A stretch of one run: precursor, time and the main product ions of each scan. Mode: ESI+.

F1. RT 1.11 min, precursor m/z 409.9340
peak,m/z,intensidad
1,134.096,108
2,149.134,22
3,162.081,357
4,163.057,50
5,177.229,77
6,178.150,30
7,190.043,633
8,191.068,60
9,199.000,29
10,201.001,75
11,202.131,34
12,203.116,23
13,213.029,29
14,215.011,25
15,276.136,27
16,283.150,1000
17,284.124,132
18,287.216,21
19,289.149,249
20,362.134,127
21,363.140,95
22,364.192,76
23,376.142,34
24,380.201,84
25,381.144,101
26,382.151,22
27,390.125,471
28,391.128,643
29,392.132,172
30,393.276,37

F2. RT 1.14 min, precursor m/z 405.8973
peak,m/z,intensidad
1,133.140,29
2,139.123,24
3,163.137,24
4,171.034,51
5,175.181,24
6,177.206,110
7,197.013,29
8,199.005,339
9,201.009,78
10,210.985,44
11,213.010,89
12,214.963,39
13,226.987,40
14,239.021,39
15,241.046,33
16,255.014,22
17,265.037,46
18,267.046,111
19,279.002,22
20,281.038,113
21,283.066,38
22,292.980,49
23,304.987,26
24,319.105,22
25,349.093,20
26,359.171,33
27,361.201,214
28,371.156,20
29,377.182,86
30,379.159,107
31,387.131,843
32,388.153,208
33,389.120,1000

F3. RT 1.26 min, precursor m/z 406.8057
peak,m/z,intensidad
1,171.000,49
2,177.177,117
3,196.983,23
4,198.977,271
5,199.988,21
6,200.957,85
7,201.175,45
8,211.019,58
9,213.005,88
10,214.996,53
11,219.153,22
12,224.949,23
13,226.997,41
14,239.020,50
15,240.971,21
16,267.005,62
17,269.032,23
18,281.085,115
19,282.083,28
20,283.056,41
21,292.978,25
22,305.023,26
23,319.085,51
24,321.052,28
25,333.154,21
26,359.059,44
27,361.131,180
28,362.148,33
29,371.078,21
30,377.154,69
31,379.208,95
32,380.097,22
33,387.128,663
34,388.153,216
35,389.127,1000
36,390.130,288

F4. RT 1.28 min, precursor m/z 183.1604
peak,m/z,intensidad
1,109.115,69
2,110.896,30
3,119.075,57
4,121.105,77
5,122.936,91
6,123.108,117
7,131.897,78
8,139.113,43
9,139.897,51
10,141.937,313
11,153.037,94
12,157.834,121
13,159.210,102
14,159.914,192
15,163.085,1000
16,163.990,302
17,165.157,152

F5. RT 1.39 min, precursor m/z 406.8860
peak,m/z,intensidad
1,171.032,38
2,177.131,112
3,187.119,21
4,198.991,287
5,199.993,23
6,201.021,105
7,211.027,57
8,213.015,119
9,214.969,49
10,227.022,36
11,239.025,61
12,240.009,27
13,241.059,21
14,264.999,34
15,267.055,70
16,269.044,24
17,279.048,41
18,281.047,102
19,281.950,26
20,283.022,68
21,293.035,24
22,295.078,23
23,321.059,21
24,331.098,21
25,349.074,21
26,359.090,40
27,361.163,191
28,362.120,69
29,377.133,59
30,379.184,133
31,380.136,26
32,387.123,690
33,388.132,187
34,389.133,1000
35,390.133,203

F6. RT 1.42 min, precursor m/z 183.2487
peak,m/z,intensidad
1,114.046,52
2,115.083,41
3,120.998,73
4,123.131,78
5,135.087,109
6,137.142,32
7,139.061,85
8,139.949,175
9,141.879,371
10,145.147,77
11,147.149,292
12,153.122,167
13,159.904,409
14,160.844,215
15,163.028,1000
16,163.896,202
17,164.080,84
18,165.081,943

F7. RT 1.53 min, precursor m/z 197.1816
peak,m/z,intensidad
1,107.053,107
2,124.147,113
3,133.126,590
4,136.053,150
5,150.024,235
6,155.050,145
7,159.990,281
8,163.142,199
9,164.052,114
10,165.022,150
11,168.021,146
12,168.949,346
13,169.177,262
14,176.020,191
15,177.168,1000
16,177.943,282
17,178.187,127
18,180.172,101
19,193.803,359
20,195.020,220

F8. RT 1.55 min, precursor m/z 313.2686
peak,m/z,intensidad
1,121.089,305
2,125.141,290
3,131.151,346
4,133.135,283
5,134.928,281
6,149.188,320
7,163.959,307
8,172.198,343
9,180.966,367
10,187.147,298
11,198.960,279
12,215.258,265
13,216.084,278
14,219.024,286
15,227.005,434
16,235.105,293
17,241.037,362
18,249.013,371
19,251.916,254
20,253.055,625
21,253.981,344
22,257.156,670
23,266.168,263
24,267.146,335
25,275.773,302
26,276.964,266
27,280.149,350
28,282.015,279
29,284.888,499
30,293.082,963
31,294.100,776
32,294.836,273
33,295.193,1000
34,297.029,451
35,299.804,468
36,303.367,294

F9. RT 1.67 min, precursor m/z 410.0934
peak,m/z,intensidad
1,134.123,109
2,162.106,349
3,163.140,63
4,177.195,60
5,189.175,30
6,190.048,633
7,191.084,73
8,201.022,47
9,227.011,21
10,283.138,1000
11,284.135,218
12,287.138,42
13,289.108,231
14,289.982,40
15,295.018,23
16,336.128,37
17,362.151,70
18,363.172,115
19,364.154,40
20,379.254,29
21,380.166,71
22,381.175,79
23,388.679,21
24,390.126,487
25,391.133,573
26,392.148,137
27,393.089,22

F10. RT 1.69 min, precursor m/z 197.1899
peak,m/z,intensidad
1,121.147,197
2,126.958,108
3,133.022,211
4,136.084,288
5,139.142,234
6,151.022,159
7,154.116,159
8,168.115,146
9,169.112,389
10,177.028,1000
11,177.897,139
12,179.119,394

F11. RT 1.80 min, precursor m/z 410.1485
peak,m/z,intensidad
1,134.128,111
2,162.103,295
3,163.174,41
4,177.147,60
5,190.048,590
6,191.089,42
7,201.054,37
8,276.058,20
9,283.177,1000
10,284.156,240
11,287.107,28
12,289.053,188
13,295.077,31
14,348.065,21
15,362.171,53
16,363.136,122
17,364.114,35
18,379.138,26
19,380.167,55
20,381.143,67
21,382.044,28
22,383.314,22
23,390.144,481
24,391.113,477
25,392.120,128
26,392.812,22
27,393.113,23

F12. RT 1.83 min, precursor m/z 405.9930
peak,m/z,intensidad
1,131.090,21
2,163.147,21
3,171.038,45
4,177.196,103
5,187.091,25
6,198.963,350
7,199.922,35
8,201.002,122
9,203.217,20
10,211.018,51
11,212.998,95
12,215.029,31
13,219.098,22
14,225.012,20
15,227.039,55
16,237.016,26
17,239.026,32
18,241.058,29
19,252.982,21
20,265.041,43
21,266.998,60
22,281.018,74
23,282.064,21
24,283.010,41
25,293.124,25
26,302.969,21
27,321.111,37
28,333.108,31
29,347.090,20
30,359.148,33
31,361.138,214
32,377.125,66
33,379.173,136
34,387.121,648
35,388.069,148
36,389.122,1000

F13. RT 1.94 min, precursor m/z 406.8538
peak,m/z,intensidad
1,121.110,22
2,133.139,25
3,139.125,28
4,177.165,75
5,189.204,20
6,198.973,232
7,200.021,31
8,200.964,81
9,211.018,49
10,213.007,118
11,215.040,30
12,225.056,42
13,226.948,24
14,239.022,37
15,265.036,29
16,267.073,56
17,268.939,24
18,281.067,107
19,283.063,22
20,287.073,27
21,293.043,27
22,321.094,34
23,333.139,35
24,359.121,26
25,361.150,128
26,362.138,30
27,377.157,47
28,379.147,128
29,380.153,22
30,387.135,500
31,388.121,135
32,389.109,1000
33,390.122,172

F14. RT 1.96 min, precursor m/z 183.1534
peak,m/z,intensidad
1,109.081,61
2,119.115,74
3,120.987,32
4,133.022,34
5,135.083,24
6,139.928,65
7,141.940,288
8,147.022,114
9,153.077,126
10,153.991,33
11,157.953,55
12,159.899,25
13,163.060,1000
14,163.921,268
15,165.147,292
16,180.896,25

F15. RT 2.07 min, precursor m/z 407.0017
peak,m/z,intensidad
1,139.144,28
2,171.043,57
3,177.159,116
4,198.975,267
5,199.973,23
6,200.996,66
7,201.972,22
8,211.001,42
9,213.046,108
10,215.040,24
11,225.092,22
12,226.957,33
13,239.036,48
14,264.968,42
15,267.040,88
16,268.010,20
17,276.087,22
18,281.084,103
19,282.063,23
20,282.976,49
21,287.170,29
22,293.079,29
23,319.141,26
24,321.100,20
25,345.066,25
26,361.138,146
27,362.187,32
28,377.168,32
29,378.210,21
30,379.157,169
31,387.137,647
32,388.139,121
33,389.148,1000
34,390.102,177

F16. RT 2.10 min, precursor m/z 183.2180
peak,m/z,intensidad
1,121.049,639
2,122.944,98
3,123.058,30
4,124.020,68
5,124.955,22
6,126.928,82
7,135.055,166
8,136.043,128
9,137.065,155
10,139.117,40
11,139.926,32
12,141.933,1000
13,149.084,183
14,152.958,44
15,157.949,162
16,159.956,241
17,160.851,80
18,161.905,66
19,163.026,671
20,163.207,68
21,163.848,217
22,165.062,927

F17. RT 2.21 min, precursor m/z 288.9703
peak,m/z,intensidad
1,131.046,34
2,134.094,384
3,154.178,32
4,154.897,33
5,160.029,57
6,165.048,66
7,172.009,45
8,177.020,93
9,187.057,52
10,189.084,63
11,198.145,156
12,202.133,91
13,202.959,97
14,211.069,128
15,212.018,70
16,220.929,48
17,224.053,47
18,224.972,64
19,230.050,179
20,236.038,38
21,241.131,106
22,241.928,103
23,245.019,40
24,246.866,45
25,253.074,73
26,259.035,34
27,260.085,35
28,261.171,1000
29,267.928,35
30,268.923,120
31,269.170,98
32,270.042,193
33,271.024,340
34,271.155,92
35,272.199,79
36,274.151,34

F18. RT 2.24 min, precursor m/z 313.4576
peak,m/z,intensidad
1,109.068,376
2,125.076,167
3,133.053,157
4,137.146,473
5,149.084,192
6,159.029,294
7,163.146,156
8,173.121,229
9,182.980,247
10,198.095,258
11,203.116,154
12,227.187,542
13,232.158,176
14,245.834,156
15,250.086,155
16,251.147,205
17,251.971,182
18,253.145,172
19,254.058,484
20,256.065,227
21,257.174,503
22,265.116,157
23,267.023,408
24,267.199,302
25,268.037,237
26,277.136,208
27,281.959,156
28,292.033,221
29,294.040,1000
30,294.921,253
31,295.170,848
32,296.059,184
33,296.313,182
34,297.252,421
35,298.772,192
36,300.009,521

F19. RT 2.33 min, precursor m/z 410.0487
peak,m/z,intensidad
1,134.148,97
2,162.089,338
3,163.077,49
4,177.172,34
5,190.036,594
6,191.096,68
7,200.906,21
8,276.114,37
9,283.140,1000
10,284.146,181
11,287.118,31
12,288.163,37
13,289.082,174
14,335.051,25
15,336.027,25
16,362.113,51
17,363.143,103
18,379.113,26
19,380.165,80
20,381.076,43
21,390.135,410
22,391.140,426
23,392.133,99
24,393.112,23

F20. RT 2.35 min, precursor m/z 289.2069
peak,m/z,intensidad
1,100.076,57
2,134.106,417
3,140.947,94
4,155.053,39
5,156.940,63
6,159.111,38
7,165.084,37
8,177.049,115
9,198.068,101
10,198.995,42
11,201.105,72
12,202.095,79
13,210.116,67
14,214.022,37
15,218.147,54
16,227.129,125
17,229.898,69
18,230.114,133
19,233.092,51
20,241.036,48
21,242.241,39
22,243.053,67
23,245.233,66
24,251.057,55
25,253.020,129
26,258.911,79
27,259.852,41
28,261.162,1000
29,261.902,44
30,263.124,65
31,268.843,41
32,269.112,36
33,269.998,76
34,270.123,43
35,271.079,442
36,272.041,115

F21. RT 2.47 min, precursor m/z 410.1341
peak,m/z,intensidad
1,134.090,45
2,162.090,267
3,163.080,39
4,178.137,32
5,190.068,438
6,191.051,33
7,201.041,29
8,213.071,34
9,276.038,44
10,283.193,1000
11,284.163,154
12,287.172,29
13,288.356,21
14,289.095,184
15,289.957,33
16,336.130,20
17,362.135,42
18,363.163,90
19,380.151,54
20,381.122,74
21,390.141,273
22,391.144,319
23,392.104,108

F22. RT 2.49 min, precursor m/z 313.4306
peak,m/z,intensidad
1,123.114,704
2,135.039,199
3,137.165,179
4,149.084,318
5,151.178,189
6,164.959,200
7,168.016,183
8,172.109,224
9,197.178,180
10,198.169,223
11,207.082,287
12,210.975,224
13,215.145,209
14,225.241,184
15,227.066,402
16,228.090,188
17,239.120,198
18,239.746,186
19,243.209,205
20,249.025,241
21,252.013,727
22,253.093,206
23,253.941,433
24,257.210,423
25,267.227,356
26,277.177,564
27,292.713,332
28,293.880,268
29,294.186,418
30,295.173,1000
31,296.183,874
32,297.121,376
33,298.928,182
34,310.973,192

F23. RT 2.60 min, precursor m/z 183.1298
peak,m/z,intensidad
1,101.136,75
2,104.928,198
3,109.084,194
4,111.021,78
5,119.084,168
6,123.021,126
7,135.084,145
8,136.053,235
9,137.084,105
10,139.021,284
11,139.181,158
12,140.957,157
13,141.903,432
14,144.021,98
15,144.959,148
16,147.083,73
17,153.194,758
18,159.116,291
19,159.881,489
20,162.178,118
21,163.139,189
22,164.134,574
23,165.038,1000

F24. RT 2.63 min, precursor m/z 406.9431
peak,m/z,intensidad
1,163.190,21
2,171.010,29
3,175.158,28
4,177.139,95
5,198.996,284
6,201.031,108
7,210.975,69
8,213.006,71
9,215.065,49
10,227.032,43
11,237.026,27
12,239.071,40
13,240.980,36
14,265.031,39
15,267.080,27
16,268.956,22
17,276.182,77
18,281.068,123
19,282.051,37
20,283.056,46
21,293.036,52
22,321.079,31
23,332.980,24
24,359.104,23
25,361.145,295
26,362.151,34
27,371.172,20
28,372.194,24
29,377.039,33
30,379.163,180
31,387.118,571
32,388.109,174
33,389.125,1000
34,390.133,204

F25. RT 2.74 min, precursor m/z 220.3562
peak,m/z,intensidad
1,158.990,28
2,160.116,24
3,161.123,718
4,175.055,35
5,178.135,54
6,200.933,41
7,202.086,1000
8,203.117,43
9,216.991,20

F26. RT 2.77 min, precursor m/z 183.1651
peak,m/z,intensidad
1,105.018,221
2,121.083,86
3,122.073,235
4,123.037,405
5,125.116,103
6,134.147,177
7,136.923,36
8,138.053,114
9,138.991,89
10,139.832,149
11,141.927,856
12,152.927,72
13,154.054,104
14,159.921,727
15,163.158,981
16,163.926,1000
17,164.099,716
18,165.101,575
19,168.935,273

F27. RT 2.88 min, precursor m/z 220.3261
peak,m/z,intensidad
1,107.084,39
2,149.010,43
3,159.075,79
4,161.087,729
5,173.017,64
6,177.005,35
7,178.125,94
8,182.084,27
9,188.147,47
10,190.000,21
11,200.056,48
12,201.008,42
13,202.093,1000

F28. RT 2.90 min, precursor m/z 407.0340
peak,m/z,intensidad
1,139.111,62
2,149.144,23
3,163.156,26
4,171.020,30
5,177.172,83
6,189.119,26
7,198.985,232
8,200.933,81
9,211.023,45
10,212.974,83
11,215.028,32
12,227.035,24
13,239.006,53
14,255.054,27
15,267.041,86
16,269.097,45
17,276.199,32
18,278.963,25
19,281.022,113
20,283.019,33
21,287.053,30
22,292.968,30
23,295.030,29
24,319.144,28
25,321.066,31
26,335.019,29
27,349.113,28
28,359.123,28
29,361.092,215
30,377.008,63
31,378.214,26
32,379.142,147
33,387.120,626
34,388.126,223
35,389.121,1000
36,390.150,198

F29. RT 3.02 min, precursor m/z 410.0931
peak,m/z,intensidad
1,134.120,125
2,145.053,26
3,156.029,24
4,162.090,320
5,163.158,46
6,178.096,22
7,189.180,23
8,190.053,551
9,191.067,83
10,200.990,36
11,212.963,21
12,283.176,1000
13,284.155,200
14,287.130,24
15,288.262,52
16,289.104,185
17,322.079,26
18,334.117,22
19,362.181,36
20,363.106,76
21,364.134,25
22,375.067,22
23,380.179,42
24,381.148,81
25,381.954,34
26,382.951,33
27,390.160,250
28,391.108,304
29,392.103,118
30,393.248,33

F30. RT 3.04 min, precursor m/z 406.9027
peak,m/z,intensidad
1,163.203,24
2,171.019,53
3,177.133,110
4,187.116,26
5,199.008,178
6,200.997,82
7,211.062,61
8,212.956,84
9,224.954,28
10,239.036,59
11,264.977,22
12,267.077,84
13,268.877,23
14,281.030,72
15,282.046,22
16,283.067,44
17,287.112,24
18,293.049,31
19,321.075,39
20,349.108,21
21,359.097,33
22,361.183,227
23,362.138,74
24,363.098,23
25,375.006,22
26,377.100,57
27,378.138,29
28,379.158,122
29,387.104,464
30,388.169,125
31,389.130,1000
32,390.116,199

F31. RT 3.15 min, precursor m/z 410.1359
peak,m/z,intensidad
1,134.161,96
2,162.073,358
3,163.147,28
4,190.079,625
5,191.055,85
6,200.974,27
7,276.089,22
8,283.133,1000
9,284.156,215
10,287.106,41
11,288.745,47
12,289.070,167
13,334.051,37
14,362.181,36
15,363.158,39
16,379.181,21
17,380.139,46
18,381.136,44
19,382.050,60
20,382.955,21
21,383.262,32
22,388.153,25
23,389.729,30
24,390.152,227
25,391.167,278
26,392.143,85

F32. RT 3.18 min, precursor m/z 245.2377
peak,m/z,intensidad
1,120.076,1000
2,124.917,88
3,135.996,114
4,144.089,224
5,145.151,57
6,154.115,68
7,159.022,126
8,160.022,84
9,172.178,252
10,173.047,236
11,180.959,101
12,183.006,174
13,184.028,263
14,186.953,106
15,187.221,64
16,188.053,58
17,188.928,87
18,189.154,75
19,193.887,123
20,198.084,109
21,199.049,247
22,200.009,138
23,206.773,56
24,207.122,125
25,215.082,527
26,216.071,271
27,216.849,137
28,217.089,425
29,223.086,63
30,225.084,593
31,226.037,620
32,226.998,448
33,229.149,68
34,241.928,90

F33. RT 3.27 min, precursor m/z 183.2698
peak,m/z,intensidad
1,119.083,66
2,121.165,321
3,122.937,110
4,125.033,151
5,135.116,177
6,136.115,173
7,138.896,80
8,139.090,57
9,139.942,93
10,141.878,242
11,142.897,114
12,151.053,70
13,157.897,141
14,159.991,70
15,163.055,1000
16,163.138,165
17,164.030,889
18,165.106,197

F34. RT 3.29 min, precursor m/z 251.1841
peak,m/z,intensidad
1,133.056,37
2,139.084,21
3,147.045,24
4,149.058,51
5,159.076,29
6,161.028,95
7,165.086,25
8,172.067,30
9,173.028,125
10,176.027,58
11,177.149,21
12,180.053,22
13,184.935,47
14,187.091,145
15,191.075,20
16,195.232,41
17,196.967,36
18,203.063,90
19,209.161,37
20,210.990,26
21,215.019,531
22,218.084,21
23,219.052,22
24,221.041,40
25,226.834,22
26,231.090,164
27,232.096,717
28,233.065,1000
29,234.074,61

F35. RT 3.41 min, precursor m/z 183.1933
peak,m/z,intensidad
1,117.021,29
2,120.979,283
3,123.092,157
4,135.110,191
5,137.165,245
6,139.053,88
7,141.873,153
8,142.110,185
9,146.084,103
10,147.116,182
11,155.022,80
12,159.958,35
13,163.105,1000
14,164.008,240
15,165.060,247
16,165.213,195
17,165.989,36

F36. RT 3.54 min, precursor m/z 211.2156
peak,m/z,intensidad
1,113.108,122
2,125.115,44
3,133.104,53
4,135.027,135
5,137.116,45
6,147.995,46
7,149.053,49
8,149.866,53
9,150.154,38
10,151.009,100
11,155.183,732
12,163.178,77
13,165.021,45
14,166.079,203
15,167.121,77
16,168.053,41
17,169.178,47
18,179.215,121
19,181.096,310
20,182.078,87
21,183.086,1000
22,189.057,61
23,191.096,182
24,191.904,46
25,192.934,67
26,193.108,154

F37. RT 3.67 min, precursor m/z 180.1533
peak,m/z,intensidad
1,111.965,24
2,117.022,20
3,121.079,674
4,135.116,44
5,138.075,1000
6,145.053,22
7,158.818,53
8,160.058,422
9,161.138,69
10,162.122,216
11,162.986,26

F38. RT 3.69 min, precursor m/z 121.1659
peak,m/z,intensidad
1,100.927,1000

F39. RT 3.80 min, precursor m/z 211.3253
peak,m/z,intensidad
1,109.115,36
2,113.964,39
3,115.053,35
4,121.043,69
5,125.054,65
6,127.034,56
7,138.105,228
8,145.954,76
9,147.022,65
10,149.963,44
11,155.178,248
12,163.023,94
13,165.124,142
14,166.192,61
15,167.124,138
16,168.066,96
17,175.093,47
18,181.104,74
19,183.150,1000
20,188.959,128
21,191.078,245
22,191.778,55
23,192.018,75
24,193.067,189
25,194.072,509

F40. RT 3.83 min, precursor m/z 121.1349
peak,m/z,intensidad
1,104.040,1000

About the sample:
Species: Fungi
Mass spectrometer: amaZon X
Preparation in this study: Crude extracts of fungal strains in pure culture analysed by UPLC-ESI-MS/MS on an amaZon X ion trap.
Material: crude extract of pure fungal culture
Method: UPLC-ESI-MS/MS, amaZon X
Setting: root endosphere isolate
Dataset: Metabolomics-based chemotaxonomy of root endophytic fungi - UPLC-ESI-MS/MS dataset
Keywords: Endophytes, Fungi
